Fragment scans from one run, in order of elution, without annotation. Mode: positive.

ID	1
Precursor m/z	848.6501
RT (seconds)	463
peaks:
x=184.0727; ab=12
x=789.6102; ab=2
x=790.6169; ab=13
x=848.6497; ab=100
$$$$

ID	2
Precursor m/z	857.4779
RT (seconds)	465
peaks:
x=116.9671; ab=4
x=184.0721; ab=12
x=195.0346; ab=51
x=798.6304; ab=2
x=799.6580; ab=61
x=857.4750; ab=100
$$$$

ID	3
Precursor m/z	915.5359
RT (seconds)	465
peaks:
x=59.0626; ab=3
x=195.0354; ab=9
x=253.0868; ab=29
x=721.5044; ab=100
x=857.4733; ab=5
x=915.5427; ab=15
$$$$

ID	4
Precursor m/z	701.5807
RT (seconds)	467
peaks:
x=59.0626; ab=14
x=184.0739; ab=6
x=195.0344; ab=1
x=429.3760; ab=1
x=456.3269; ab=1
x=701.5739; ab=100
$$$$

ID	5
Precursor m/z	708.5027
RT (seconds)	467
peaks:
x=439.2066; ab=3
x=495.2637; ab=16
x=551.3278; ab=21
x=607.3900; ab=30
x=663.4478; ab=62
x=667.2331; ab=19
x=667.2647; ab=3
x=708.5064; ab=100
$$$$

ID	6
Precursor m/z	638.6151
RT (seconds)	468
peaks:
x=337.2731; ab=4
x=338.2763; ab=10
x=339.2839; ab=13
x=340.2920; ab=13
x=341.2950; ab=8
x=602.5238; ab=3
x=603.5219; ab=100
x=621.3069; ab=3
x=621.5342; ab=11
$$$$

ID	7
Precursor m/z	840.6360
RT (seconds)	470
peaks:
x=184.0731; ab=13
x=782.5653; ab=17
x=840.6411; ab=100
$$$$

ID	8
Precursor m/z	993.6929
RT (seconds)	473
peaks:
x=184.0731; ab=11
x=799.6659; ab=100
x=933.6353; ab=5
x=993.6870; ab=31
$$$$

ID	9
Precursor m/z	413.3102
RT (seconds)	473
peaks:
x=116.9856; ab=3
x=148.8838; ab=9
x=162.9520; ab=2
x=232.9838; ab=33
x=240.0261; ab=7
x=250.9915; ab=41
x=264.2715; ab=13
x=293.0032; ab=71
x=293.0257; ab=4
x=311.0119; ab=32
x=353.0222; ab=7
x=404.2946; ab=9
x=404.3128; ab=10
x=413.3137; ab=100
$$$$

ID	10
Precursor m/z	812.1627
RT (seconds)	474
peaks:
x=184.0732; ab=100
x=626.5778; ab=20
x=627.5835; ab=11
x=750.5714; ab=31
x=751.5762; ab=16
x=776.5983; ab=19
x=777.5781; ab=19
x=787.6592; ab=30
x=787.6802; ab=11
x=788.6673; ab=49
x=793.6736; ab=21
x=809.6481; ab=70
x=810.6493; ab=72
x=812.1614; ab=48
$$$$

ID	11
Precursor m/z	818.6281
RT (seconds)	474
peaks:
x=184.0742; ab=21
x=185.0792; ab=3
x=759.5573; ab=4
x=760.5824; ab=100
x=800.6712; ab=5
$$$$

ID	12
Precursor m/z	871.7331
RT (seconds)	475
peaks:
x=184.0736; ab=15
x=813.6823; ab=100
x=871.7344; ab=13
$$$$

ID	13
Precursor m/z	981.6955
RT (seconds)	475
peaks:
x=184.0732; ab=13
x=787.6670; ab=100
x=981.6908; ab=22
$$$$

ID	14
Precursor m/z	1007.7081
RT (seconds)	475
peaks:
x=184.0728; ab=11
x=813.6812; ab=100
x=1007.7097; ab=21
$$$$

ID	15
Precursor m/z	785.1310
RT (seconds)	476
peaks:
x=184.0730; ab=15
x=264.2684; ab=36
x=282.2815; ab=3
x=586.5939; ab=14
x=604.6020; ab=47
x=622.6159; ab=7
x=766.6533; ab=100
x=767.6528; ab=6
$$$$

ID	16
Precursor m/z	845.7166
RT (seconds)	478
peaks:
x=184.0735; ab=18
x=787.6661; ab=100
x=845.7164; ab=15
$$$$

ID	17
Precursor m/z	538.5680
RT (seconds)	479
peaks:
x=59.0627; ab=30
x=147.1165; ab=3
x=281.0507; ab=5
x=282.0405; ab=2
x=283.0345; ab=2
x=283.2717; ab=5
x=464.4810; ab=3
x=503.4965; ab=6
x=520.5457; ab=3
x=521.4529; ab=4
x=521.4833; ab=15
x=521.5268; ab=9
x=521.5435; ab=5
x=538.5679; ab=100
$$$$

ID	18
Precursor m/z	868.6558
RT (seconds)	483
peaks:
x=184.0735; ab=11
x=792.6745; ab=5
x=810.5980; ab=100
x=868.6617; ab=49
$$$$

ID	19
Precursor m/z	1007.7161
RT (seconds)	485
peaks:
x=184.0727; ab=11
x=813.6805; ab=100
x=1007.7071; ab=20
$$$$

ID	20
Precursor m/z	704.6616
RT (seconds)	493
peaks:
x=59.0627; ab=7
x=184.0739; ab=11
x=185.0780; ab=2
x=283.2686; ab=1
x=367.3413; ab=1
x=369.3459; ab=1
x=370.3543; ab=2
x=628.5850; ab=2
x=628.6191; ab=2
x=672.5021; ab=1
x=686.5339; ab=2
x=702.3063; ab=1
x=702.4165; ab=1
x=704.6626; ab=100
$$$$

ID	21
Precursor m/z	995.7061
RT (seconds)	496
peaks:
x=184.0728; ab=12
x=801.6829; ab=100
x=995.7085; ab=22
$$$$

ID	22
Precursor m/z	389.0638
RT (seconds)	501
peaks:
x=116.9679; ab=25
x=134.9779; ab=3
x=195.0356; ab=100
x=371.0537; ab=20
x=389.0649; ab=7
$$$$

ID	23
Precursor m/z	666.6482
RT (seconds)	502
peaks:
x=59.0623; ab=4
x=264.2702; ab=1
x=282.2812; ab=1
x=311.2960; ab=8
x=318.3009; ab=1
x=337.2737; ab=3
x=369.3389; ab=4
x=369.3549; ab=2
x=590.5811; ab=1
x=630.6033; ab=3
x=631.5643; ab=16
x=648.6194; ab=12
x=649.5646; ab=1
x=666.6404; ab=100
$$$$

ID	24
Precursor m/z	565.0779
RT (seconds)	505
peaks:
x=195.0353; ab=23
x=310.9959; ab=4
x=329.0079; ab=14
x=371.0538; ab=100
x=565.0804; ab=11
$$$$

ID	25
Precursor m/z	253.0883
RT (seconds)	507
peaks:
x=59.0631; ab=37
x=116.9681; ab=55
x=134.9775; ab=5
x=195.0356; ab=100
x=253.0903; ab=10
$$$$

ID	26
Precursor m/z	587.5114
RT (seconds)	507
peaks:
x=59.0631; ab=33
x=195.0443; ab=4
x=552.5004; ab=5
x=570.3873; ab=10
x=587.5085; ab=100
$$$$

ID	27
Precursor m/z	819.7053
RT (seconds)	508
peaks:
x=184.0731; ab=15
x=185.0751; ab=5
x=186.0767; ab=5
x=187.0813; ab=2
x=640.6047; ab=1
x=654.6274; ab=2
x=761.5812; ab=18
x=764.5970; ab=2
x=778.6114; ab=2
x=790.1177; ab=1
x=801.6849; ab=11
x=814.7025; ab=1
x=815.7035; ab=8
x=819.7057; ab=100
$$$$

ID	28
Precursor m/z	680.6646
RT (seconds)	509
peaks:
x=59.0630; ab=11
x=264.2675; ab=1
x=439.1999; ab=1
x=495.2608; ab=3
x=551.3212; ab=3
x=551.3492; ab=1
x=604.5987; ab=4
x=607.3931; ab=5
x=622.6052; ab=1
x=662.6445; ab=3
x=663.4496; ab=16
x=680.6644; ab=100
$$$$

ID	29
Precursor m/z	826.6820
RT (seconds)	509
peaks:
x=184.0731; ab=39
x=493.3838; ab=4
x=654.6107; ab=13
x=767.6119; ab=6
x=778.6093; ab=23
x=808.7172; ab=3
x=815.6973; ab=100
$$$$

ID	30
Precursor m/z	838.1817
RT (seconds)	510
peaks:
x=614.6238; ab=5
x=654.6112; ab=71
x=655.6157; ab=4
x=778.6049; ab=100
x=779.6076; ab=13
x=838.1861; ab=20
$$$$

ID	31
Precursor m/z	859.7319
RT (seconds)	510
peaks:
x=184.0720; ab=15
x=760.5746; ab=4
x=801.6254; ab=8
x=801.6813; ab=100
x=815.6915; ab=4
x=824.6728; ab=9
x=859.7212; ab=25
$$$$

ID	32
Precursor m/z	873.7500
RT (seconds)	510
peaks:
x=184.0725; ab=16
x=815.6967; ab=100
x=873.7480; ab=13
$$$$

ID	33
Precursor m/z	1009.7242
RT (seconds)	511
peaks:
x=184.0727; ab=12
x=815.6969; ab=100
x=1009.7250; ab=20
$$$$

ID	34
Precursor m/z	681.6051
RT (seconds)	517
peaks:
x=59.0627; ab=42
x=278.2853; ab=5
x=408.3233; ab=5
x=495.2668; ab=4
x=496.2716; ab=14
x=552.3305; ab=17
x=605.6075; ab=4
x=608.3862; ab=27
x=618.6146; ab=10
x=621.0502; ab=7
x=663.6461; ab=5
x=664.4550; ab=100
$$$$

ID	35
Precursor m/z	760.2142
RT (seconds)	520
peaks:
x=147.0680; ab=2
x=184.0725; ab=10
x=281.0509; ab=6
x=282.0517; ab=2
x=283.0500; ab=3
x=341.0110; ab=2
x=343.0121; ab=2
x=355.0657; ab=2
x=357.0668; ab=2
x=417.0375; ab=2
x=429.0881; ab=2
x=431.0827; ab=3
x=505.1026; ab=6
x=760.2156; ab=100
$$$$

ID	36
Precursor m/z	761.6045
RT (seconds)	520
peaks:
x=184.0725; ab=100
x=185.0773; ab=14
x=278.2865; ab=5
x=281.0500; ab=13
x=282.0535; ab=9
x=283.0488; ab=8
x=341.0135; ab=6
x=342.0164; ab=5
x=343.0137; ab=6
x=344.0225; ab=5
x=356.0706; ab=5
x=431.0796; ab=11
x=506.1077; ab=14
x=644.6345; ab=18
$$$$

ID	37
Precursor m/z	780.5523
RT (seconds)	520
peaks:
x=146.9801; ab=1
x=184.0739; ab=3
x=481.3785; ab=1
x=493.3858; ab=1
x=507.3991; ab=2
x=507.4313; ab=1
x=575.5032; ab=3
x=591.5331; ab=2
x=597.4825; ab=11
x=721.4741; ab=15
x=745.6234; ab=7
x=762.6171; ab=1
x=763.6210; ab=4
x=780.5541; ab=100
$$$$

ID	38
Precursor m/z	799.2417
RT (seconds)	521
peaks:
x=59.0626; ab=9
x=184.0705; ab=5
x=217.0166; ab=26
x=393.0328; ab=2
x=411.0462; ab=44
x=587.0549; ab=5
x=605.0672; ab=14
x=759.5782; ab=5
x=760.5912; ab=2
x=778.6050; ab=2
x=781.0672; ab=5
x=781.5447; ab=2
x=799.2434; ab=100
$$$$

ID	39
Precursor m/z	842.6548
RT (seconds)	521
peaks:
x=116.9683; ab=4
x=184.0731; ab=100
x=185.0777; ab=11
x=195.0362; ab=95
x=630.6173; ab=10
x=648.6158; ab=8
x=783.6237; ab=4
x=784.5811; ab=41
x=813.1440; ab=4
x=839.9665; ab=4
$$$$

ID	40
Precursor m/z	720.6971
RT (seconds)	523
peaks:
x=59.0630; ab=9
x=184.0746; ab=4
x=369.3530; ab=6
x=579.5431; ab=20
x=644.6289; ab=2
x=703.5784; ab=5
x=720.6928; ab=100
$$$$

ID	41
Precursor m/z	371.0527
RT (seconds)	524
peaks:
x=59.0632; ab=7
x=116.9684; ab=26
x=118.9816; ab=7
x=195.0356; ab=100
x=268.9543; ab=4
x=293.0054; ab=5
x=293.0199; ab=6
x=310.9824; ab=12
x=311.0060; ab=19
x=328.9830; ab=4
x=329.0087; ab=38
x=353.0398; ab=6
x=355.0687; ab=4
x=371.0530; ab=94
$$$$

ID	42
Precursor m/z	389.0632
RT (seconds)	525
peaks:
x=116.9677; ab=27
x=134.9780; ab=3
x=195.0357; ab=100
x=371.0534; ab=20
x=389.0638; ab=6
$$$$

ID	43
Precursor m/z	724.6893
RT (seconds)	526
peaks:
x=59.0630; ab=13
x=311.2913; ab=8
x=369.3510; ab=84
x=370.3574; ab=41
x=371.3623; ab=12
x=607.6096; ab=11
x=618.6060; ab=7
x=619.6233; ab=11
x=619.6559; ab=7
x=625.6291; ab=22
x=689.5784; ab=8
x=707.5096; ab=12
x=707.5986; ab=16
x=724.6806; ab=100
$$$$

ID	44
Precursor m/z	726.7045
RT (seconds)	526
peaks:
x=59.0630; ab=11
x=165.0907; ab=19
x=369.3489; ab=10
x=370.3503; ab=5
x=453.3535; ab=4
x=523.4697; ab=3
x=543.5033; ab=5
x=557.5272; ab=4
x=668.6060; ab=12
x=691.6010; ab=6
x=691.6147; ab=5
x=709.5047; ab=3
x=709.6153; ab=50
x=726.7031; ab=100
$$$$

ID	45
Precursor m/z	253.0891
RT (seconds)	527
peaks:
x=59.0633; ab=38
x=116.9682; ab=56
x=134.9783; ab=4
x=195.0363; ab=100
x=253.0889; ab=12
$$$$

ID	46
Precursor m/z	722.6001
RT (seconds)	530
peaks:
x=59.0624; ab=5
x=243.2130; ab=4
x=301.2174; ab=3
x=319.2246; ab=3
x=369.3508; ab=72
x=453.2175; ab=6
x=579.3588; ab=14
x=687.4765; ab=5
x=687.5624; ab=9
x=705.4979; ab=100
x=705.5674; ab=5
x=722.5992; ab=35
$$$$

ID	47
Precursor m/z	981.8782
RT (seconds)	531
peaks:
x=59.0620; ab=2
x=184.0717; ab=2
x=668.4929; ab=1
x=753.6198; ab=1
x=786.6148; ab=6
x=787.6003; ab=22
x=787.6559; ab=13
x=837.6676; ab=3
x=838.6819; ab=3
x=839.7194; ab=1
x=923.6790; ab=1
x=946.7390; ab=2
x=946.7709; ab=1
x=981.8768; ab=100
$$$$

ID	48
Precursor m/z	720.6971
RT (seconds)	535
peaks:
x=59.0622; ab=5
x=161.1316; ab=4
x=184.0727; ab=16
x=262.2539; ab=3
x=317.1963; ab=3
x=335.2264; ab=7
x=369.3492; ab=70
x=423.3737; ab=3
x=579.5325; ab=67
x=621.6219; ab=4
x=702.6709; ab=4
x=702.7169; ab=4
x=703.5761; ab=8
x=720.6887; ab=100
$$$$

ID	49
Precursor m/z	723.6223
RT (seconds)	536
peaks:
x=59.0629; ab=5
x=370.3611; ab=3
x=580.3630; ab=7
x=663.4428; ab=3
x=706.5010; ab=100
x=723.6234; ab=15
$$$$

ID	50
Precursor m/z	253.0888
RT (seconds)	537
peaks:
x=59.0627; ab=44
x=116.9679; ab=57
x=134.9793; ab=6
x=195.0351; ab=100
x=253.0880; ab=13
$$$$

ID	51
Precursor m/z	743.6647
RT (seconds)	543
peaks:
x=59.0622; ab=9
x=116.9659; ab=1
x=184.0720; ab=7
x=195.0326; ab=2
x=196.0475; ab=1
x=371.0613; ab=1
x=429.3797; ab=2
x=549.3822; ab=1
x=669.4271; ab=2
x=685.5968; ab=10
x=685.6524; ab=3
x=708.6021; ab=2
x=726.6116; ab=2
x=743.6614; ab=100
$$$$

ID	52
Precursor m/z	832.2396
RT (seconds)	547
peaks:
x=184.0722; ab=5
x=221.0830; ab=4
x=281.0472; ab=6
x=341.0126; ab=2
x=355.0677; ab=21
x=415.0314; ab=2
x=415.0417; ab=2
x=429.0839; ab=5
x=489.0622; ab=2
x=503.1088; ab=6
x=577.1221; ab=3
x=649.5280; ab=2
x=773.5052; ab=2
x=832.2379; ab=100
$$$$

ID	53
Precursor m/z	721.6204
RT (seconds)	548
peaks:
x=59.0638; ab=10
x=184.0745; ab=3
x=185.0899; ab=2
x=195.0354; ab=1
x=336.2261; ab=1
x=365.3208; ab=1
x=369.3470; ab=1
x=451.2221; ab=2
x=580.5306; ab=10
x=622.6249; ab=2
x=622.6815; ab=10
x=658.6376; ab=3
x=686.6320; ab=6
x=721.6161; ab=100
$$$$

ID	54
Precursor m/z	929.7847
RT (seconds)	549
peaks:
x=59.0632; ab=2
x=612.2778; ab=2
x=632.5039; ab=2
x=724.6470; ab=1
x=735.5228; ab=2
x=735.5732; ab=7
x=836.5128; ab=5
x=870.6376; ab=18
x=871.6796; ab=3
x=871.6937; ab=2
x=871.7249; ab=2
x=906.7448; ab=2
x=912.7241; ab=3
x=929.7817; ab=100
$$$$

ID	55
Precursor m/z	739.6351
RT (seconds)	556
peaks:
x=59.0672; ab=7
x=80.9478; ab=3
x=439.3801; ab=10
x=680.6185; ab=100
x=680.6448; ab=12
x=681.6230; ab=43
x=704.4814; ab=19
x=704.5881; ab=25
$$$$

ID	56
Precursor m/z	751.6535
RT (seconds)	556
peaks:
x=59.0620; ab=19
x=365.1486; ab=5
x=710.3746; ab=100
x=710.4017; ab=54
x=716.6969; ab=7
x=734.5342; ab=7
$$$$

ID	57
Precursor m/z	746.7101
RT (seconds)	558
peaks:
x=60.0444; ab=2
x=88.0782; ab=16
x=89.0777; ab=7
x=184.0735; ab=36
x=195.0409; ab=7
x=746.6990; ab=100
$$$$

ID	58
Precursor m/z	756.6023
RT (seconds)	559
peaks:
x=184.0724; ab=2
x=337.2419; ab=14
x=355.2511; ab=5
x=416.3145; ab=1
x=483.3605; ab=1
x=696.5863; ab=27
x=714.5974; ab=2
x=721.6069; ab=1
x=756.6021; ab=100
$$$$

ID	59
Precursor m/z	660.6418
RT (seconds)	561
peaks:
x=264.2693; ab=17
x=282.2806; ab=3
x=292.3000; ab=11
x=360.3534; ab=3
x=361.3530; ab=6
x=369.3495; ab=5
x=387.3636; ab=4
x=625.5882; ab=6
x=641.6378; ab=4
x=642.6372; ab=100
$$$$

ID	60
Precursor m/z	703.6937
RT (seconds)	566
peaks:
x=184.0735; ab=11
x=347.2621; ab=1
x=509.2989; ab=4
x=680.6048; ab=2
x=680.6282; ab=3
x=686.4568; ab=2
x=703.6913; ab=100
$$$$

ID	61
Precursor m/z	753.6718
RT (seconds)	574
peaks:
x=59.0606; ab=15
x=60.0652; ab=1
x=151.0813; ab=1
x=195.0366; ab=3
x=429.3802; ab=5
x=430.3561; ab=4
x=744.9644; ab=5
x=753.6635; ab=100
$$$$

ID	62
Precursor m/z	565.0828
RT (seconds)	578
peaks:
x=195.0361; ab=21
x=310.9953; ab=5
x=328.9988; ab=6
x=329.0110; ab=8
x=353.0401; ab=3
x=371.0538; ab=100
x=565.0886; ab=12
$$$$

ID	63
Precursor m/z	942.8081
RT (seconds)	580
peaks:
x=195.0346; ab=21
x=596.4818; ab=17
x=603.5502; ab=11
x=605.5515; ab=42
x=621.4891; ab=19
x=623.4940; ab=30
x=625.5117; ab=11
x=643.5214; ab=13
x=884.7299; ab=17
x=907.7747; ab=49
x=907.8107; ab=12
x=925.7510; ab=10
x=925.8012; ab=8
x=942.7946; ab=100
$$$$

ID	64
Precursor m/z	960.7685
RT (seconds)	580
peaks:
x=613.4800; ab=3
x=615.4943; ab=4
x=623.5029; ab=2
x=625.5173; ab=6
x=647.5003; ab=6
x=649.5162; ab=53
x=651.5394; ab=4
x=943.7331; ab=14
x=960.7616; ab=100
$$$$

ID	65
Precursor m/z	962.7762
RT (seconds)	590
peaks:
x=573.4735; ab=4
x=613.4888; ab=2
x=621.4822; ab=3
x=621.4990; ab=2
x=623.4888; ab=4
x=625.5114; ab=5
x=641.4988; ab=3
x=647.4944; ab=2
x=649.5186; ab=7
x=651.5323; ab=29
x=653.5434; ab=4
x=945.7485; ab=11
x=945.8161; ab=2
x=962.7764; ab=100
$$$$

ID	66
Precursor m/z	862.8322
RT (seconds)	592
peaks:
x=547.4721; ab=7
x=549.4821; ab=18
x=551.4952; ab=4
x=563.4623; ab=3
x=575.4988; ab=100
x=577.5167; ab=14
x=589.4828; ab=4
x=603.5320; ab=41
x=845.7215; ab=5
x=847.6709; ab=3
x=862.8271; ab=13
$$$$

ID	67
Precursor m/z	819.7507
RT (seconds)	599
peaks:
x=519.4387; ab=23
x=520.4431; ab=44
x=521.4553; ab=57
x=522.4579; ab=100
x=524.4734; ab=19
x=545.4541; ab=25
x=546.4579; ab=50
x=547.4692; ab=31
x=548.4734; ab=63
x=573.4859; ab=26
x=574.4888; ab=65
x=576.5036; ab=40
x=602.5202; ab=37
x=802.6959; ab=26
$$$$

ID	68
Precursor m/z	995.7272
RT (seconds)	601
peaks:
x=116.9683; ab=6
x=195.0362; ab=100
x=311.2342; ab=5
x=647.4991; ab=13
x=648.5029; ab=29
x=649.5151; ab=36
x=650.5182; ab=72
x=673.5132; ab=9
x=674.5184; ab=16
x=696.5086; ab=6
x=697.5210; ab=5
x=801.6578; ab=4
x=978.7402; ab=11
x=978.7693; ab=6
$$$$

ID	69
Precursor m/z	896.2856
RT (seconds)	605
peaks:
x=549.4868; ab=9
x=550.4889; ab=14
x=573.4858; ab=6
x=574.4888; ab=8
x=575.5012; ab=3
x=576.5043; ab=5
x=597.4848; ab=24
x=599.5012; ab=100
x=601.5157; ab=24
x=622.4872; ab=4
x=624.5045; ab=4
x=861.7269; ab=3
x=878.7258; ab=6
x=879.7379; ab=36
$$$$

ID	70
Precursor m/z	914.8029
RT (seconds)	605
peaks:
x=601.5168; ab=7
x=603.5328; ab=100
x=605.5484; ab=5
x=615.4951; ab=5
x=897.7487; ab=19
$$$$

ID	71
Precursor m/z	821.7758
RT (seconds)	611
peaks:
x=521.4553; ab=39
x=522.4586; ab=68
x=523.4706; ab=47
x=524.4741; ab=81
x=547.4706; ab=54
x=548.4739; ab=100
x=549.4854; ab=26
x=550.4896; ab=53
x=575.5016; ab=40
x=576.5048; ab=93
x=577.5166; ab=9
x=578.5202; ab=22
x=604.5355; ab=14
x=804.7094; ab=8
$$$$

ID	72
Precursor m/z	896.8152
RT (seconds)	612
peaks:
x=203.1798; ab=8
x=269.2269; ab=10
x=287.2377; ab=15
x=313.2741; ab=11
x=337.2742; ab=10
x=573.4866; ab=7
x=575.5001; ab=100
x=577.5169; ab=23
x=597.4867; ab=24
x=599.5012; ab=49
x=601.5168; ab=17
x=623.5014; ab=50
x=625.5173; ab=15
x=879.7403; ab=51
$$$$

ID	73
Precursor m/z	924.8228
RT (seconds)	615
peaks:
x=575.4990; ab=9
x=576.5041; ab=13
x=577.5090; ab=14
x=601.5141; ab=39
x=602.5203; ab=100
x=603.5238; ab=100
x=604.5347; ab=11
x=605.5370; ab=10
x=624.5027; ab=32
x=625.5093; ab=46
x=626.5190; ab=34
x=627.5222; ab=39
x=651.5236; ab=11
x=907.7600; ab=76
$$$$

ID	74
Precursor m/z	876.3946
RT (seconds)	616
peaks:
x=574.4911; ab=10
x=575.4956; ab=29
x=576.5021; ab=60
x=577.5091; ab=100
x=578.5131; ab=76
x=579.5214; ab=18
x=580.5284; ab=10
x=599.4929; ab=5
x=600.5052; ab=26
x=601.5089; ab=50
x=602.5103; ab=62
x=603.5244; ab=20
x=604.5303; ab=20
x=858.7499; ab=42
$$$$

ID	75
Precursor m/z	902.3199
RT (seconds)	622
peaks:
x=578.5184; ab=8
x=579.5256; ab=13
x=580.5286; ab=9
x=596.8542; ab=5
x=597.8607; ab=59
x=598.8712; ab=4
x=601.5079; ab=9
x=602.5151; ab=10
x=603.5247; ab=8
x=604.5294; ab=7
x=613.8872; ab=34
x=627.5275; ab=5
x=884.7646; ab=9
x=902.3207; ab=100
$$$$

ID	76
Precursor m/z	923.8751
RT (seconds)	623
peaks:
x=311.2374; ab=6
x=575.5003; ab=14
x=576.5034; ab=23
x=577.5168; ab=60
x=578.5220; ab=100
x=601.5183; ab=11
x=602.5208; ab=21
x=623.4998; ab=15
x=624.5044; ab=33
x=626.5223; ab=10
x=649.5182; ab=14
x=650.5184; ab=38
x=905.8505; ab=5
x=906.7586; ab=38
$$$$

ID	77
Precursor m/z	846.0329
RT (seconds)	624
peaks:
x=252.2731; ab=9
x=545.4610; ab=13
x=546.5643; ab=100
x=547.4735; ab=13
x=548.4861; ab=20
x=548.5968; ab=13
x=551.5112; ab=7
x=573.4654; ab=20
x=787.6136; ab=48
x=827.7105; ab=86
x=828.7840; ab=62
x=828.8207; ab=49
$$$$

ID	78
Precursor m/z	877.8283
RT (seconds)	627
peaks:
x=575.5002; ab=11
x=576.5064; ab=49
x=577.5098; ab=96
x=578.5161; ab=100
x=579.5240; ab=73
x=580.5274; ab=55
x=601.5166; ab=7
x=602.5213; ab=41
x=603.5253; ab=87
x=604.5282; ab=78
x=605.5400; ab=11
x=606.5407; ab=10
x=842.7571; ab=3
x=860.7676; ab=23
$$$$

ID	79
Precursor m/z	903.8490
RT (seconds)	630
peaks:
x=577.5128; ab=4
x=578.5189; ab=4
x=600.5029; ab=4
x=601.5127; ab=18
x=602.5200; ab=55
x=603.5254; ab=99
x=604.5309; ab=100
x=605.5405; ab=57
x=606.5430; ab=43
x=629.5392; ab=5
x=630.5432; ab=5
x=868.7708; ab=3
x=886.7836; ab=34
x=900.9022; ab=3
$$$$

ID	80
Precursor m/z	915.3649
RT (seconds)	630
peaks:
x=609.8633; ab=10
x=610.8714; ab=94
x=611.8782; ab=100
x=612.8838; ab=62
x=613.8896; ab=23
x=614.8926; ab=3
$$$$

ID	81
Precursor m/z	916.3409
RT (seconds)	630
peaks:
x=610.8709; ab=8
x=611.8772; ab=78
x=612.8845; ab=72
x=613.8895; ab=30
x=614.8914; ab=3
x=916.3353; ab=100
$$$$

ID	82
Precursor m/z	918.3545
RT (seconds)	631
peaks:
x=612.8835; ab=21
x=613.8882; ab=100
x=614.8959; ab=21
x=918.3464; ab=83
$$$$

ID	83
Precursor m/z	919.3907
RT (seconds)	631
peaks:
x=612.8831; ab=5
x=613.8901; ab=63
x=614.8937; ab=100
x=615.8974; ab=7
$$$$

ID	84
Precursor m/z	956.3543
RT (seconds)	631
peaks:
x=59.0630; ab=5
x=100.1124; ab=2
x=612.8981; ab=3
x=613.8896; ab=8
x=614.8950; ab=15
x=615.8938; ab=3
x=649.5095; ab=1
x=673.5109; ab=2
x=673.5367; ab=1
x=762.5684; ab=1
x=762.6123; ab=2
x=920.8749; ab=1
x=938.8911; ab=1
x=956.3563; ab=100
$$$$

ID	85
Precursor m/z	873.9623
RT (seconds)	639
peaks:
x=552.4930; ab=10
x=573.4832; ab=22
x=574.5847; ab=100
x=575.4891; ab=14
x=575.5125; ab=25
x=576.5075; ab=93
x=576.6038; ab=18
x=577.5242; ab=10
x=578.5093; ab=16
x=600.5070; ab=68
x=601.5072; ab=13
x=602.5281; ab=21
x=856.7487; ab=54
x=856.8543; ab=88
$$$$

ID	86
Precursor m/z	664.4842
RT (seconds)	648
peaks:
x=161.1306; ab=4
x=296.1847; ab=10
x=367.3337; ab=6
x=369.3552; ab=100
x=496.2805; ab=5
x=552.3288; ab=3
x=552.3570; ab=4
x=608.3960; ab=15
x=629.5298; ab=7
x=646.5538; ab=4
x=646.6489; ab=6
x=647.5623; ab=21
$$$$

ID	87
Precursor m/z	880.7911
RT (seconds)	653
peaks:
x=551.5023; ab=27
x=577.5182; ab=15
x=578.5225; ab=53
x=579.5276; ab=74
x=580.5370; ab=54
x=581.5405; ab=56
x=605.5495; ab=14
x=606.5538; ab=54
x=607.5598; ab=100
$$$$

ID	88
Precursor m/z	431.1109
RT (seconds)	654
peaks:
x=116.9678; ab=13
x=195.0360; ab=69
x=237.0836; ab=100
$$$$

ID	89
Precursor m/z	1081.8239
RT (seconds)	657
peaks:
x=116.9670; ab=4
x=195.0351; ab=84
x=369.3477; ab=5
x=370.3575; ab=3
x=1021.9744; ab=6
x=1065.0073; ab=4
x=1081.8342; ab=100
$$$$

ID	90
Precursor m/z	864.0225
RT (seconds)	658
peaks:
x=369.3476; ab=3
x=563.5378; ab=42
x=564.5411; ab=83
x=577.5217; ab=11
x=578.5197; ab=18
x=589.5552; ab=42
x=590.5591; ab=100
x=846.7945; ab=27
$$$$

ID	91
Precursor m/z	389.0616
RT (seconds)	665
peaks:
x=116.9676; ab=25
x=134.9784; ab=4
x=195.0356; ab=100
x=371.0533; ab=17
x=389.0637; ab=6
$$$$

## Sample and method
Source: Homo sapiens
Treatment: before aromatase inhibitor therapy
Material: serum
Method: positive mode
Time: baseline
Clinical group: no significant arthralgia, stayed on therapy
Dataset: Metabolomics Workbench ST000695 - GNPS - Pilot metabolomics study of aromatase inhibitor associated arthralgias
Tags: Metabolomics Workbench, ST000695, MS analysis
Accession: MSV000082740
